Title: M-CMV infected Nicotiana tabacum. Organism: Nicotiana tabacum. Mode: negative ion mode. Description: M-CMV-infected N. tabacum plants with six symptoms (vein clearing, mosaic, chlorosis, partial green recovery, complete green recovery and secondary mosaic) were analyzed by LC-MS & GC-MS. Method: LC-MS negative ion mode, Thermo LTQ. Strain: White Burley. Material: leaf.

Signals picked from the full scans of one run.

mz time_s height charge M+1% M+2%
953.4 364 1.4e3 - - -
864.4 364 1.1e3 - - -
977.8 364 7.5e2 - - -
106.3 364 4.0e3 - - -
393.1 364 2.6e3 - - -
652.7 364 2.0e3 - - -
485.1 364 1.9e3 - - -
848.6 364 1.9e3 - - -
884.5 364 1.5e3 - - -
893.7 364 1.5e3 - - -
305.3 364 1.4e3 - - -
683.8 364 1.4e3 - - -
890.5 364 1.2e3 - - -
323.3 364 1.2e3 - - -
704.7 364 1.0e3 - - -
812.6 364 9.5e2 - - -
801.9 364 9.2e2 - - -
903.6 364 8.7e2 - - -
624.8 364 7.9e2 - - -
215.2 364 5.5e2 - - -
389.1 365 3.2e3 - - -
922.9 365 2.9e3 - - -
910.6 365 2.6e3 - - -
381.5 365 2.1e3 - - -
804.8 365 2.0e3 - - -
956.3 365 1.9e3 1 56 -
395.6 365 1.6e3 - - -
441.5 365 1.6e3 - - -
653.6 365 1.4e3 - - -
601.4 365 1.3e3 - - -
728.7 365 7.8e2 - - -
353.5 365 3.1e3 - - -
168.1 365 1.6e3 - - -
425.4 365 1.4e3 - - -
529.6 365 1.3e3 - - -
923.6 366 4.0e3 - - -
655.7 366 2.6e3 - - -
650.8 366 2.5e3 - - -
764.7 366 2.4e3 - - -
352.5 366 2.2e3 - - -
396.7 366 2.0e3 - - -
239.2 366 1.8e3 - - -
452.6 366 1.5e3 - - -
623.6 366 1.4e3 - - -
951.4 366 1.1e3 - - -
597.5 366 1.1e3 - - -
282.5 366 2.7e3 - - -
699.7 366 2.3e3 - - -
407.4 366 1.7e3 - - -
303.4 366 1.6e3 - - -
225.2 366 1.4e3 - - -
425.7 366 1.3e3 - - -
687.8 366 1.3e3 - - -
677.8 366 1.3e3 - - -
919.8 366 1.2e3 - - -
611.4 366 1.0e3 - - -
617.8 366 6.8e2 - - -
612.1 366 5.8e2 - - -
364.6 367 2.8e3 - - -
711.7 367 2.6e3 - - -
897.1 367 2.3e3 - - -
921.3 367 1.8e3 - - -
863.3 367 1.8e3 - - -
587.7 367 1.7e3 - - -
879.0 367 1.7e3 - - -
804.1 367 1.4e3 - - -
449.6 367 1.3e3 - - -
882.6 367 1.1e3 - - -
954.5 367 9.9e2 - - -
385.5 367 8.8e2 - - -
625.7 367 7.9e2 - - -
778.7 367 4.4e3 - - -
410.5 367 2.6e3 - - -
729.8 367 2.6e3 - - -
899.6 367 2.5e3 - - -
521.6 367 2.2e3 - - -
870.6 367 2.1e3 - - -
879.5 367 1.4e3 - - -
880.3 367 1.3e3 - - -
926.7 367 1.2e3 - - -
201.1 367 1.1e3 - - -
509.7 367 8.3e2 - - -
971.6 367 7.8e2 - - -
586.6 367 7.6e2 - - -
644.3 367 2.7e3 - - -
914.9 367 2.7e3 - - -
936.6 367 2.4e3 - - -
922.2 367 1.8e3 - - -
868.5 367 1.7e3 - - -
917.3 367 1.6e3 - - -
98.0 367 1.2e3 - - -
478.5 367 1.0e3 - - -
783.7 367 1.0e3 - - -
883.9 367 9.6e2 - - -
683.6 367 8.5e2 - - -
766.9 367 6.0e2 - - -
409.5 368 3.9e3 - - -
643.5 368 3.5e3 - - -
371.4 368 3.5e3 - - -
433.5 368 2.4e3 - - -
